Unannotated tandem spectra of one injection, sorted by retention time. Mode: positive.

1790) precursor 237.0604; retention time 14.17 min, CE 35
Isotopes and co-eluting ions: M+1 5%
-----
219.9821 [12%]
219.1219 [84%]
209.2605 [21%]
207.1429 [31%]
193.0601 [28%]
191.1158 [44%]
186.8558 [50%]
180.1481 [42%]
179.0207 [13%]
166.0782 [100%]
-----

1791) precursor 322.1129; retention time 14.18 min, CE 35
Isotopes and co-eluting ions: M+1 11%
-----
304.1801 [7%]
277.9279 [54%]
192.9614 [100%]
180.9473 [45%]
163.9597 [9%]
117.9384 [84%]
-----

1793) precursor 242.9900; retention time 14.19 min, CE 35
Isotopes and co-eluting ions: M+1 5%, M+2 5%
-----
225.9942 [10%]
225.0947 [100%]
224.1651 [53%]
205.8582 [8%]
198.8055 [10%]
197.1573 [73%]
196.0761 [68%]
180.9701 [11%]
128.9382 [9%]
103.0214 [17%]
-----

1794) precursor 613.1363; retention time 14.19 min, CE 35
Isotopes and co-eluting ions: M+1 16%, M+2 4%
-----
595.3479 [6%]
577.4797 [6%]
567.2640 [4%]
546.2934 [12%]
521.2972 [8%]
451.2344 [10%]
423.2673 [6%]
420.9534 [5%]
409.2391 [100%]
242.9662 [16%]
-----

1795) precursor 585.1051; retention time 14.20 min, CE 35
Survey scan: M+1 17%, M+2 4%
-----
567.5854 [19%]
493.6640 [19%]
491.4431 [8%]
452.2782 [14%]
423.1942 [28%]
422.4446 [8%]
409.2758 [15%]
381.1849 [100%]
333.2431 [9%]
257.9167 [8%]
-----

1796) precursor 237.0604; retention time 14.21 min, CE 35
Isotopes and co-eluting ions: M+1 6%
-----
219.0742 [37%]
209.1001 [12%]
207.0549 [8%]
204.8075 [100%]
191.0651 [38%]
186.8600 [23%]
180.9303 [7%]
180.1311 [22%]
179.1664 [8%]
166.0602 [23%]
-----

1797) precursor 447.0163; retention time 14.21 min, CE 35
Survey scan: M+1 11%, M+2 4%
-----
429.2719 [100%]
419.1839 [16%]
384.4312 [14%]
375.8676 [16%]
372.1950 [13%]
355.0971 [13%]
315.1602 [57%]
314.2631 [21%]
242.9119 [14%]
152.1115 [30%]
-----

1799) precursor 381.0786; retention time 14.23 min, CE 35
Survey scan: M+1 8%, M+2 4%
-----
363.0630 [27%]
319.0713 [43%]
314.1121 [3%]
293.1173 [12%]
291.0383 [16%]
219.0907 [100%]
201.0549 [94%]
-----

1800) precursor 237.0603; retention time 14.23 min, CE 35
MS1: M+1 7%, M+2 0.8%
-----
228.2360 [5%]
219.1821 [22%]
204.8498 [100%]
204.0351 [6%]
200.0250 [5%]
191.0795 [24%]
180.1090 [27%]
179.1883 [4%]
166.0603 [26%]
151.1163 [7%]
-----

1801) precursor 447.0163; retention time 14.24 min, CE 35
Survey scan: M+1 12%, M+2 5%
-----
432.1653 [22%]
429.3977 [16%]
428.2412 [11%]
419.3669 [20%]
402.1637 [9%]
366.8822 [11%]
355.1741 [100%]
351.8207 [22%]
314.2259 [24%]
152.1110 [9%]
-----

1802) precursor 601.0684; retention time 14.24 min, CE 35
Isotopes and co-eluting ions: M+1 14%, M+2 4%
-----
583.0467 [5%]
439.0486 [100%]
421.0479 [29%]
402.9744 [10%]
397.0081 [27%]
378.9528 [26%]
329.1420 [5%]
319.0375 [5%]
306.9958 [7%]
277.0076 [13%]
-----

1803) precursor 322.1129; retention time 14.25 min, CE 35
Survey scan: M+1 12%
-----
304.1109 [7%]
277.9586 [69%]
193.0024 [24%]
181.0743 [11%]
117.9069 [100%]
-----

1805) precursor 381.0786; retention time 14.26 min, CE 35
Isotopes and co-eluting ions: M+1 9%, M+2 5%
-----
362.9286 [28%]
319.1216 [52%]
293.1899 [5%]
291.0865 [23%]
264.8941 [4%]
218.9638 [93%]
201.0184 [100%]
-----

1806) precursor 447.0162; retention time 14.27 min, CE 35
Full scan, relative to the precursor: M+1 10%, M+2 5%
-----
429.3352 [83%]
419.3259 [20%]
389.3317 [17%]
366.3282 [60%]
355.0336 [100%]
340.2780 [28%]
285.1597 [49%]
248.1118 [17%]
207.9186 [44%]
152.1086 [22%]
-----

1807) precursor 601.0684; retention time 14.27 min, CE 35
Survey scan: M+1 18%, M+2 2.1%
-----
583.0603 [4%]
439.0199 [100%]
421.0545 [27%]
403.0561 [6%]
396.9907 [22%]
378.9915 [23%]
347.0041 [4%]
319.0566 [5%]
306.9761 [10%]
277.0371 [11%]
-----

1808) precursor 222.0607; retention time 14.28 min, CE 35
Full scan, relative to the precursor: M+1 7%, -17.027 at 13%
-----
204.7991 [13%]
204.0792 [12%]
186.8174 [100%]
169.0052 [10%]
112.9552 [8%]
-----

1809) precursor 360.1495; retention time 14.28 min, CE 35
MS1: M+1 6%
-----
342.8646 [100%]
342.1707 [85%]
324.9810 [87%]
324.3294 [34%]
306.6959 [21%]
277.0973 [7%]
270.1985 [43%]
244.1878 [10%]
218.8896 [15%]
198.2070 [24%]
-----

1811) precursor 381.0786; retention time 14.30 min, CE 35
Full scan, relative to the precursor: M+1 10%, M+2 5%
-----
363.0107 [16%]
345.0007 [6%]
321.0468 [3%]
319.0017 [36%]
293.2108 [10%]
290.9707 [13%]
265.0712 [4%]
251.1399 [5%]
219.0464 [100%]
200.9875 [98%]
-----

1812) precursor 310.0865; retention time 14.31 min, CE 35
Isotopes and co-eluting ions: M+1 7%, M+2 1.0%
-----
292.0079 [7%]
235.0742 [16%]
180.9425 [100%]
163.9414 [26%]
-----

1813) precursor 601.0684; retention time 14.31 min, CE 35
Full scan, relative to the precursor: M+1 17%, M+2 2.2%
-----
438.9953 [100%]
421.0520 [28%]
403.0517 [7%]
397.0522 [24%]
379.0376 [23%]
347.0295 [4%]
329.0994 [4%]
319.0497 [7%]
306.8199 [8%]
276.9714 [12%]
-----

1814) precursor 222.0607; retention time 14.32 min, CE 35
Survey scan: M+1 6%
-----
204.8743 [15%]
203.9407 [10%]
186.7904 [100%]
168.9397 [9%]
112.9732 [9%]
-----

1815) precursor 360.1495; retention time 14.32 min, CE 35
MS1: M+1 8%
-----
343.2880 [21%]
342.6544 [69%]
324.8898 [100%]
306.8823 [5%]
279.2415 [6%]
276.8098 [11%]
270.1129 [17%]
229.2337 [5%]
213.1675 [4%]
175.0322 [5%]
-----

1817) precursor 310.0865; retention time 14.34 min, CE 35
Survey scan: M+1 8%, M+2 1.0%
-----
292.1390 [7%]
235.0144 [16%]
180.9460 [100%]
163.9320 [26%]
-----

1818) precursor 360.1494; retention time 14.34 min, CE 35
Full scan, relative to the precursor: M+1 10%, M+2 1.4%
-----
342.9742 [100%]
342.3240 [43%]
325.1792 [36%]
293.0752 [6%]
288.9986 [21%]
283.2871 [6%]
270.2577 [10%]
263.1637 [6%]
197.9447 [9%]
177.1435 [8%]
-----

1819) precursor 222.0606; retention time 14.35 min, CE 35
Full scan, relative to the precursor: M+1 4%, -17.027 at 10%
-----
204.8246 [13%]
204.0505 [12%]
186.7972 [100%]
168.9581 [9%]
112.9613 [8%]
-----

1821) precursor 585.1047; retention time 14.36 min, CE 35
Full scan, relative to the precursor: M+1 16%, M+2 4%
-----
569.1777 [31%]
568.2955 [33%]
567.4848 [62%]
495.7794 [27%]
433.5194 [25%]
424.1080 [19%]
423.2405 [100%]
382.1103 [20%]
381.1603 [99%]
333.0951 [25%]
-----

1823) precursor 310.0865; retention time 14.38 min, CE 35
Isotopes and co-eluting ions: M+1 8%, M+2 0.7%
-----
292.1011 [6%]
235.0201 [15%]
180.9583 [100%]
163.9405 [26%]
-----

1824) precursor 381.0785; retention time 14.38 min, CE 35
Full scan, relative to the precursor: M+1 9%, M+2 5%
-----
364.1226 [27%]
320.0886 [19%]
307.1674 [15%]
293.2150 [13%]
253.1074 [100%]
235.0603 [14%]
220.0656 [16%]
218.9795 [54%]
202.0893 [24%]
200.9437 [58%]
-----

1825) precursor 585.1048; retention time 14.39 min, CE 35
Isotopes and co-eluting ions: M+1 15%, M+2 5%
-----
568.4083 [49%]
567.2244 [93%]
549.1745 [37%]
493.2722 [77%]
455.3638 [47%]
452.1850 [24%]
424.0206 [24%]
423.2341 [24%]
381.1082 [100%]
302.8010 [46%]
-----

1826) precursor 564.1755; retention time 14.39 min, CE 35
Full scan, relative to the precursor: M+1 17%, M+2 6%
-----
528.5004 [44%]
514.5450 [36%]
500.2425 [37%]
488.3193 [54%]
465.9657 [77%]
453.0329 [100%]
432.2721 [41%]
420.1459 [37%]
413.0146 [48%]
360.1135 [84%]
-----

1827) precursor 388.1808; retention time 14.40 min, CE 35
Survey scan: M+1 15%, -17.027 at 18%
-----
378.6789 [28%]
370.9810 [46%]
370.0362 [54%]
325.9809 [39%]
325.0235 [100%]
269.0430 [8%]
259.2501 [7%]
252.1385 [21%]
208.7797 [65%]
163.0125 [26%]
-----

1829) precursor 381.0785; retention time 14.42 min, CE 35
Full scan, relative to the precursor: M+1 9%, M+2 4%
-----
364.1483 [30%]
345.8508 [8%]
320.1250 [27%]
253.1219 [100%]
236.0620 [7%]
235.1199 [14%]
220.0941 [9%]
219.0383 [42%]
202.0446 [24%]
200.9726 [56%]
-----

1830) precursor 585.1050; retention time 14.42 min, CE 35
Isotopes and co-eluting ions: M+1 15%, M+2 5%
-----
568.2610 [92%]
567.1192 [61%]
549.6720 [27%]
541.2452 [30%]
493.2775 [64%]
381.1923 [100%]
363.2814 [18%]
339.1842 [32%]
332.9219 [19%]
230.0573 [18%]
-----

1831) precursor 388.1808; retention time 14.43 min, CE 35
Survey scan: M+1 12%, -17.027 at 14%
-----
378.7096 [85%]
371.0934 [17%]
370.1116 [92%]
352.2809 [26%]
325.1933 [79%]
321.6893 [32%]
252.0468 [15%]
225.9544 [76%]
208.8403 [100%]
162.8476 [64%]
-----

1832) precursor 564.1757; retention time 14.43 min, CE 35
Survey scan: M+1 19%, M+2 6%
-----
545.1404 [22%]
532.3383 [19%]
474.1829 [21%]
456.4567 [15%]
453.1577 [100%]
402.2921 [17%]
395.1057 [28%]
361.1926 [77%]
360.2497 [69%]
222.0598 [15%]
-----

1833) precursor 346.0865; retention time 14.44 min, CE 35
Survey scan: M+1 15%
-----
328.1270 [100%]
271.0714 [39%]
227.0453 [4%]
-----

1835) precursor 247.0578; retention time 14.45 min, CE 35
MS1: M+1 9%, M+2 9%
-----
232.1447 [5%]
228.9727 [100%]
228.0319 [15%]
209.9495 [3%]
205.0254 [3%]
201.0489 [20%]
172.9909 [5%]
171.9755 [5%]
156.0968 [3%]
144.0059 [3%]
-----

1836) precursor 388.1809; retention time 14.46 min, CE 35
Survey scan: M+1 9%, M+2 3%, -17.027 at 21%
-----
378.7263 [7%]
373.4478 [8%]
370.8410 [22%]
369.9712 [31%]
344.0876 [8%]
325.0726 [55%]
252.2186 [18%]
208.9014 [100%]
162.9181 [8%]
145.0095 [6%]
-----

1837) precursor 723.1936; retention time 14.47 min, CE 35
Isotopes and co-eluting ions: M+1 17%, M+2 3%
-----
704.3058 [36%]
701.1859 [100%]
686.2302 [34%]
625.2125 [41%]
575.1984 [29%]
560.7470 [36%]
519.0980 [94%]
399.2435 [29%]
377.2668 [21%]
-----

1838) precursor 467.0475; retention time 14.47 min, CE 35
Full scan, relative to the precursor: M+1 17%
-----
448.9963 [66%]
431.0695 [18%]
405.1170 [21%]
387.1425 [4%]
375.1065 [100%]
337.1082 [15%]
-----

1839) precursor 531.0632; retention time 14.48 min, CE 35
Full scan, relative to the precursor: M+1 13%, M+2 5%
-----
512.9111 [7%]
397.0358 [100%]
369.0034 [21%]
350.9898 [4%]
336.8907 [10%]
308.9822 [5%]
306.9478 [31%]
277.0299 [17%]
-----

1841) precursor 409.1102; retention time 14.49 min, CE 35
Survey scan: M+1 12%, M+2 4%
-----
391.0578 [100%]
363.1247 [19%]
345.2146 [12%]
320.9268 [25%]
318.9402 [13%]
307.2839 [7%]
304.1584 [16%]
263.0218 [24%]
261.0254 [31%]
188.9727 [8%]
-----

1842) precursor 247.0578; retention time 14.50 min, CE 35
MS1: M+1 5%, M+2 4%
-----
232.0000 [6%]
229.0152 [100%]
201.0552 [22%]
190.9419 [3%]
187.0308 [4%]
171.9408 [8%]
143.8985 [3%]
-----

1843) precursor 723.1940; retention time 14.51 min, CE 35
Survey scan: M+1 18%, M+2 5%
-----
625.2036 [100%]
525.0121 [89%]
-----

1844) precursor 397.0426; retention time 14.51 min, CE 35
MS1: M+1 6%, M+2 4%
-----
378.9829 [100%]
351.0827 [49%]
335.1130 [64%]
307.0108 [91%]
280.9063 [44%]
272.9217 [10%]
263.0042 [57%]
260.9920 [36%]
248.9915 [38%]
234.1334 [10%]
-----

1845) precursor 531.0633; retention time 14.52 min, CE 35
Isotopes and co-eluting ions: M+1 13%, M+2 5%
-----
512.7645 [9%]
397.0690 [100%]
369.0843 [12%]
351.0986 [6%]
336.8558 [13%]
309.1743 [5%]
306.9389 [23%]
276.9525 [21%]
-----

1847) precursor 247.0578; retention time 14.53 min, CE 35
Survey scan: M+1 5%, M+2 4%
-----
231.9382 [7%]
229.0057 [100%]
228.1431 [10%]
200.9630 [19%]
187.1907 [3%]
172.9373 [4%]
171.9952 [6%]
-----

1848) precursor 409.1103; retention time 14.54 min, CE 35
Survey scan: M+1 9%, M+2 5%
-----
391.0030 [100%]
363.1150 [31%]
349.0323 [12%]
337.1226 [12%]
321.0427 [29%]
304.9990 [11%]
303.9855 [27%]
272.9278 [15%]
263.0449 [37%]
261.0318 [31%]
-----

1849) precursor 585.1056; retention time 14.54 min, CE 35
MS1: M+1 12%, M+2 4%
-----
567.2276 [62%]
552.8383 [7%]
479.6647 [9%]
451.0079 [19%]
423.0543 [28%]
403.7239 [8%]
381.1498 [100%]
377.3093 [8%]
363.1280 [9%]
260.8978 [7%]
-----

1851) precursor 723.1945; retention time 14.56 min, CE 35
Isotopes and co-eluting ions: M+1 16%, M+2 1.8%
-----
663.2475 [91%]
440.9926 [100%]
-----

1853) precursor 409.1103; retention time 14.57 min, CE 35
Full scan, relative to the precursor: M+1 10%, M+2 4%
-----
390.9946 [100%]
363.0410 [12%]
337.1524 [11%]
320.9525 [40%]
318.8767 [16%]
291.0928 [12%]
281.0105 [11%]
272.8759 [12%]
262.9970 [11%]
260.9365 [32%]
-----

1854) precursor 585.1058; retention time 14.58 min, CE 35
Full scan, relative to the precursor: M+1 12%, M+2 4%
-----
567.0833 [52%]
523.2813 [19%]
503.4980 [17%]
480.2507 [25%]
475.6711 [16%]
423.0884 [44%]
381.0742 [100%]
380.1559 [17%]
358.1448 [15%]
306.9916 [16%]
-----

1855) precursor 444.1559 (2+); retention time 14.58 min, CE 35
-----
426.0618 [66%]
425.2713 [22%]
400.0907 [42%]
398.7654 [30%]
398.1359 [100%]
365.1374 [26%]
348.2787 [24%]
340.4037 [39%]
295.9811 [40%]
282.0531 [20%]
-----

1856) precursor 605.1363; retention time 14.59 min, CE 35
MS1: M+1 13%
-----
471.2211 [4%]
397.1539 [100%]
-----

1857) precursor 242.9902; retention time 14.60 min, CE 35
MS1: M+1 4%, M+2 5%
-----
225.1405 [58%]
224.0946 [35%]
197.1064 [100%]
196.0377 [27%]
145.0838 [19%]
132.0207 [9%]
129.0446 [22%]
127.9503 [8%]
84.9995 [14%]
83.9522 [11%]
-----

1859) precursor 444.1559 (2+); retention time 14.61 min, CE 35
-----
426.0016 [26%]
398.1808 [100%]
380.0506 [29%]
339.8715 [36%]
296.0761 [22%]
279.5962 [19%]
264.2157 [27%]
262.0234 [15%]
217.0781 [45%]
152.2455 [17%]
-----

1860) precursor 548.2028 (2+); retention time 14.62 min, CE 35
-----
530.4672 [26%]
443.3443 [28%]
376.4276 [74%]
363.1635 [16%]
362.3070 [100%]
348.8666 [37%]
339.3295 [23%]
297.2592 [60%]
286.6771 [19%]
281.2570 [56%]
-----

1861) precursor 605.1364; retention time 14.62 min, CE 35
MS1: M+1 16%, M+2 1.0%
-----
471.1904 [6%]
443.0774 [4%]
397.1838 [100%]
-----

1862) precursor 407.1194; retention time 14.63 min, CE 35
-----
389.1702 [95%]
388.3481 [55%]
371.1810 [55%]
303.1386 [100%]
295.7300 [33%]
280.1646 [32%]
245.0701 [27%]
231.1653 [30%]
227.1618 [49%]
215.1936 [28%]
-----

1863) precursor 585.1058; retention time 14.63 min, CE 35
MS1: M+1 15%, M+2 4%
-----
567.1392 [100%]
481.4224 [12%]
479.3179 [15%]
451.1088 [13%]
422.1132 [18%]
381.3831 [46%]
377.0892 [32%]
352.6683 [16%]
285.8423 [21%]
232.8990 [13%]
-----

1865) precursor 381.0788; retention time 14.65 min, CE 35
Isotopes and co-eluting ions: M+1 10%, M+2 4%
-----
363.1013 [40%]
345.1871 [9%]
319.1431 [4%]
219.0357 [89%]
200.9331 [100%]
-----

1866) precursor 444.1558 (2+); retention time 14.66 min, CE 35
-----
425.9070 [17%]
398.0119 [89%]
388.1310 [24%]
340.0560 [100%]
317.9859 [12%]
316.3763 [14%]
273.1566 [19%]
245.1996 [19%]
-----

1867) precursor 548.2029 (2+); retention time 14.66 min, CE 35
-----
530.4227 [33%]
529.6656 [20%]
477.5183 [15%]
445.1613 [40%]
439.4195 [14%]
376.9797 [15%]
376.1755 [100%]
372.5517 [13%]
362.2398 [66%]
281.0797 [15%]
-----

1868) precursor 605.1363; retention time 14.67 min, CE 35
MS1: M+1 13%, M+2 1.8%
-----
397.1280 [100%]
-----

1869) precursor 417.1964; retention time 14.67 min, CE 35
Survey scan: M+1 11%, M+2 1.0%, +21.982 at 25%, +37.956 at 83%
-----
399.2673 [100%]
397.1663 [7%]
393.7153 [8%]
380.9803 [10%]
325.6515 [8%]
312.9129 [28%]
302.0461 [7%]
253.2067 [8%]
212.1229 [13%]
168.9658 [17%]
-----

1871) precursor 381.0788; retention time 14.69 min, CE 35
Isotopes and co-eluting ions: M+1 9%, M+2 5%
-----
363.0642 [45%]
345.2243 [5%]
336.1477 [3%]
319.0688 [4%]
265.1494 [3%]
219.0450 [84%]
200.9299 [100%]
-----

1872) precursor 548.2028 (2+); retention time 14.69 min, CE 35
-----
530.0173 [57%]
503.1982 [24%]
450.0566 [40%]
382.2008 [19%]
372.1398 [24%]
362.2856 [100%]
317.1447 [22%]
315.1412 [16%]
298.4303 [23%]
282.1640 [14%]
-----

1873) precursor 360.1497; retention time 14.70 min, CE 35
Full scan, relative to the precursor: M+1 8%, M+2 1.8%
-----
342.9356 [86%]
342.2429 [32%]
341.3335 [13%]
338.7985 [5%]
324.7994 [100%]
314.2446 [7%]
307.0176 [11%]
288.8866 [16%]
270.1549 [7%]
127.0460 [7%]
-----

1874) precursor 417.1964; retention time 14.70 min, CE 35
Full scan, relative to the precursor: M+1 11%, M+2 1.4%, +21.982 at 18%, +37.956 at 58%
-----
400.2151 [9%]
399.2182 [100%]
364.0586 [4%]
354.0667 [5%]
327.3520 [10%]
313.1964 [6%]
306.0443 [5%]
224.1791 [6%]
187.0239 [4%]
169.1490 [8%]
-----

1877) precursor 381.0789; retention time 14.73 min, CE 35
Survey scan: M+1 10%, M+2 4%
-----
363.0875 [42%]
345.2101 [5%]
335.9007 [4%]
319.0958 [3%]
218.9531 [84%]
201.0466 [100%]
-----

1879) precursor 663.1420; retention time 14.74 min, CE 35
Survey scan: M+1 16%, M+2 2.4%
-----
455.0173 [100%]
437.1397 [7%]
-----

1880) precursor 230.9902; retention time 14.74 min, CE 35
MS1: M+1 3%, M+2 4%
-----
212.9570 [100%]
211.9974 [33%]
184.8949 [18%]
184.0105 [34%]
171.1501 [9%]
168.8266 [15%]
167.9578 [16%]
143.0323 [61%]
142.0091 [27%]
114.9232 [7%]
-----

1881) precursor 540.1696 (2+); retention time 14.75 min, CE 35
-----
494.4018 [62%]
462.9658 [47%]
365.1720 [43%]
350.4052 [100%]
310.4146 [81%]
305.5880 [52%]
289.1216 [52%]
-----

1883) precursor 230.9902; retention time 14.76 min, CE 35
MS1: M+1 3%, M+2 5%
-----
216.0849 [41%]
213.0621 [100%]
187.0615 [31%]
184.9773 [36%]
183.9798 [27%]
171.0185 [9%]
143.8322 [32%]
142.8660 [67%]
141.8581 [35%]
101.9054 [9%]
-----

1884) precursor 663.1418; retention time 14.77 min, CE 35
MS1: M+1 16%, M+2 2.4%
-----
455.1123 [100%]
454.3487 [15%]
437.1622 [8%]
-----

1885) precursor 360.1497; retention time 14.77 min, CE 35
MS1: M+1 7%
-----
343.0593 [52%]
342.3868 [51%]
341.3567 [26%]
324.8841 [100%]
307.0542 [6%]
288.9303 [9%]
276.8112 [6%]
271.2614 [8%]
163.1700 [6%]
126.8272 [6%]
-----

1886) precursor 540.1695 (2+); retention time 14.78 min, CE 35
-----
468.2816 [35%]
424.2413 [23%]
377.3029 [100%]
369.0983 [35%]
265.1624 [51%]
-----

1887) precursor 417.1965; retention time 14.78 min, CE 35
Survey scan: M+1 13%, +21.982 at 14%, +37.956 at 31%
-----
399.2180 [100%]
397.0371 [10%]
389.2463 [9%]
373.1866 [9%]
362.9828 [12%]
335.9684 [8%]
330.9943 [9%]
311.1006 [11%]
168.9096 [38%]
123.0545 [9%]
-----

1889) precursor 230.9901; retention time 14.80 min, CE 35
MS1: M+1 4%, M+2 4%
-----
213.1040 [100%]
211.9867 [43%]
184.0832 [13%]
171.1639 [39%]
168.0723 [11%]
159.1063 [11%]
142.9214 [52%]
142.1116 [24%]
101.8748 [9%]
69.9633 [13%]
-----

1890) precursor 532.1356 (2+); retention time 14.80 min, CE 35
-----
403.0664 [100%]
282.3024 [73%]
-----

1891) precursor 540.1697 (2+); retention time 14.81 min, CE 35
-----
521.1313 [44%]
478.2650 [48%]
440.2388 [100%]
410.9051 [41%]
-----

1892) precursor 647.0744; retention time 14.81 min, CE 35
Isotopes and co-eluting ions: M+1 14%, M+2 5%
-----
455.0605 [58%]
439.0222 [100%]
437.0766 [4%]
420.9522 [6%]
-----

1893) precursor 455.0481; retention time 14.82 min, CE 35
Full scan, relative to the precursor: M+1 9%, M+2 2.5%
-----
437.0433 [100%]
419.0496 [11%]
393.0366 [7%]
351.1393 [3%]
349.0764 [15%]
-----

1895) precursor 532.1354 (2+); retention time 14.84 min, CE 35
-----
514.2547 [66%]
429.9722 [66%]
402.8337 [100%]
-----

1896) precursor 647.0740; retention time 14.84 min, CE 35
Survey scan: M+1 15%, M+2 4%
-----
455.1431 [42%]
454.3970 [4%]
438.9629 [100%]
437.1390 [3%]
420.9976 [7%]
-----

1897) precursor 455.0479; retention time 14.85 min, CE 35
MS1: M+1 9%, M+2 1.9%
-----
437.0261 [100%]
419.1562 [12%]
393.0754 [8%]
351.1675 [3%]
349.1558 [17%]
-----

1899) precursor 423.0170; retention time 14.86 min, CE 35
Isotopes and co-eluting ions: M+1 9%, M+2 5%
-----
405.0573 [100%]
387.0773 [22%]
379.1313 [3%]
361.0397 [6%]
317.1366 [15%]
261.1807 [3%]
215.1663 [56%]
214.0864 [11%]
-----

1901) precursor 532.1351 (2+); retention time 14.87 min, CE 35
-----
515.3658 [100%]
514.3057 [99%]
402.3585 [35%]
399.4103 [43%]
242.8899 [54%]
-----

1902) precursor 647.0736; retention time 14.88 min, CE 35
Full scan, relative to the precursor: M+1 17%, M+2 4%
-----
455.0836 [42%]
454.4441 [8%]
438.9602 [100%]
420.9930 [7%]
-----

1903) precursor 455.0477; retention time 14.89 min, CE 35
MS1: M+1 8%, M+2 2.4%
-----
437.0995 [100%]
419.0540 [10%]
393.0503 [8%]
351.1562 [4%]
349.0622 [16%]
-----

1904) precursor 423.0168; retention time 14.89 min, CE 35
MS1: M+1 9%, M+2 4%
-----
405.0412 [100%]
387.1629 [26%]
361.0852 [6%]
317.1846 [14%]
215.1267 [50%]
214.1381 [7%]
-----

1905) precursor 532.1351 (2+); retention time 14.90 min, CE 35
-----
515.1006 [79%]
514.4647 [100%]
454.1760 [84%]
401.3690 [79%]
399.3945 [74%]
376.3030 [42%]
370.0491 [37%]
214.8754 [84%]
-----

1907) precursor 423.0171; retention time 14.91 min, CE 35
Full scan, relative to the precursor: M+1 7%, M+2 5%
-----
405.1496 [100%]
387.2239 [17%]
361.1245 [4%]
317.1536 [15%]
215.1326 [36%]
-----

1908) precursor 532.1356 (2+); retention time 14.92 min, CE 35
-----
662.9168 [27%]
515.1986 [100%]
371.2119 [32%]
347.4606 [27%]
341.1489 [44%]
306.3456 [19%]
296.3195 [22%]
288.2249 [24%]
282.5425 [29%]
238.8974 [27%]
-----

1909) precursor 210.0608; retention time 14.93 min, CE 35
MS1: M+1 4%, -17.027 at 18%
-----
192.8368 [100%]
174.8961 [6%]
-----

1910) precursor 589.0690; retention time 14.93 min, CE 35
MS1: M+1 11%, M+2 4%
-----
571.1304 [6%]
427.0328 [100%]
409.0003 [57%]
397.0073 [21%]
391.1349 [13%]
367.0502 [21%]
336.9766 [8%]
319.1154 [4%]
306.9851 [22%]
277.0488 [10%]
-----

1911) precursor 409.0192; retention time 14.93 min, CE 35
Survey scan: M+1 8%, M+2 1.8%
-----
391.0271 [100%]
373.1161 [4%]
363.0549 [7%]
347.0489 [8%]
319.0629 [11%]
-----

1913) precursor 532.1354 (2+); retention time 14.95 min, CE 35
-----
470.9543 [65%]
459.5688 [77%]
447.3029 [100%]
364.8580 [53%]
224.2461 [71%]
-----

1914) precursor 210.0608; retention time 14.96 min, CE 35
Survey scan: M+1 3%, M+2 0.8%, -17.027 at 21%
-----
192.8993 [100%]
174.9858 [6%]
-----

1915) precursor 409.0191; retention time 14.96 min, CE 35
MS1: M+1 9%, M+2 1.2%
-----
391.0539 [100%]
373.1305 [4%]
363.0403 [7%]
346.9667 [8%]
319.0019 [13%]
275.0048 [3%]
-----

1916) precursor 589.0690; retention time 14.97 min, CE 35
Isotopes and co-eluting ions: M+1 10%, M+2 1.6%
-----
570.8913 [8%]
427.1636 [100%]
409.0580 [65%]
397.0381 [29%]
391.0030 [15%]
367.0211 [26%]
336.9139 [9%]
318.9933 [6%]
306.9919 [23%]
277.0355 [12%]
-----

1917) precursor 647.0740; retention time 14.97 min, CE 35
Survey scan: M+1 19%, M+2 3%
-----
456.1532 [36%]
455.1127 [26%]
440.0540 [67%]
439.1238 [100%]
422.0964 [10%]
421.2536 [5%]
-----

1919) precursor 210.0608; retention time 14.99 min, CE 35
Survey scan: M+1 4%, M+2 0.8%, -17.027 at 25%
-----
192.8809 [100%]
174.9488 [6%]
-----

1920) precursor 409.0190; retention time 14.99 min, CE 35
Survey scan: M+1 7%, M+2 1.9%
-----
391.0103 [100%]
373.0963 [3%]
363.0944 [7%]
346.9711 [8%]
318.9900 [11%]
-----

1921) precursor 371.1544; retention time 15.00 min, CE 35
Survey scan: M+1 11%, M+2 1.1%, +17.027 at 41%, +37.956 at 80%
-----
353.2453 [100%]
352.2080 [19%]
327.2126 [21%]
177.1134 [24%]
-----

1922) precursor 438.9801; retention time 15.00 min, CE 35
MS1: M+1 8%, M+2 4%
-----
420.9671 [100%]
403.0970 [10%]
395.0908 [6%]
394.0125 [31%]
377.0933 [5%]
333.0355 [8%]
-----

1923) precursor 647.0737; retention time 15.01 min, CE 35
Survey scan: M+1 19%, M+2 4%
-----
550.2734 [4%]
456.2043 [34%]
455.0885 [46%]
440.1248 [94%]
439.1943 [100%]
291.1013 [6%]
288.2477 [7%]
-----

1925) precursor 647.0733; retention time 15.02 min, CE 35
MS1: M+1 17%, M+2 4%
-----
456.1625 [60%]
455.0743 [62%]
451.9156 [7%]
440.1377 [100%]
439.0369 [90%]
-----

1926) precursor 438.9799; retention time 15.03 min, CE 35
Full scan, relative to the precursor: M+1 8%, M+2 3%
-----
420.9262 [100%]
403.0097 [10%]
395.1182 [7%]
394.0001 [41%]
377.0270 [5%]
332.9782 [7%]
-----

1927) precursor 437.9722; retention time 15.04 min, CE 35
-----
420.0550 [4%]
419.0110 [13%]
393.9821 [100%]
-----

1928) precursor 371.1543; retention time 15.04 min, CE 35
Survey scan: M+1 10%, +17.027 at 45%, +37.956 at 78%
-----
352.8633 [100%]
325.1943 [24%]
294.9274 [38%]
224.1679 [30%]
112.1094 [16%]
-----

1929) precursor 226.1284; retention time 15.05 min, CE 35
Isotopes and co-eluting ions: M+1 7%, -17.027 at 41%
-----
208.9238 [100%]
208.2448 [12%]
179.9915 [5%]
162.9341 [9%]
-----

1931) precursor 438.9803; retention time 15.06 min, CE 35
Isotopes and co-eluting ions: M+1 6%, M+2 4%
-----
420.9493 [100%]
402.9755 [10%]
395.1453 [6%]
394.0409 [39%]
377.0135 [6%]
333.0513 [7%]
305.0337 [3%]
-----

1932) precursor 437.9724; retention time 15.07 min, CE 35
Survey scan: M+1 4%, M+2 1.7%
-----
420.0628 [5%]
418.9937 [12%]
393.9630 [100%]
-----

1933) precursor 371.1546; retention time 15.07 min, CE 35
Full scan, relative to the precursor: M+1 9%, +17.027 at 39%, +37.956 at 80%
-----
342.4150 [100%]
327.2191 [40%]
290.0620 [33%]
185.1022 [20%]
-----

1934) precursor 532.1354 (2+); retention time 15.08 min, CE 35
-----
855.5274 [15%]
663.7560 [14%]
647.9915 [12%]
646.7185 [7%]
514.3057 [7%]
489.3282 [10%]
452.5386 [11%]
399.1506 [8%]
385.4209 [7%]
362.3322 [100%]
-----

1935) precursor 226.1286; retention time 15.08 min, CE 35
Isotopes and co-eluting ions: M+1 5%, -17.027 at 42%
-----
208.8124 [100%]
180.0293 [5%]
162.8836 [10%]
-----

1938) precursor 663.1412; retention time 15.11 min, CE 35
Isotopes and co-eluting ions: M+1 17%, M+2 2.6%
-----
455.0763 [100%]
437.2002 [4%]
-----

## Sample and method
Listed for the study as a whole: Petroselinum crispum, blank sample
Instrument: LTQ-FT (Thermo Fisher Scientific)
Sample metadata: organism: Petroselinum crispum; treatment: cultivation shelf grown, 34S labeled; cultivar: Paramount; tissue: shoot
Study: LC-MS analysis of parsley
Accession: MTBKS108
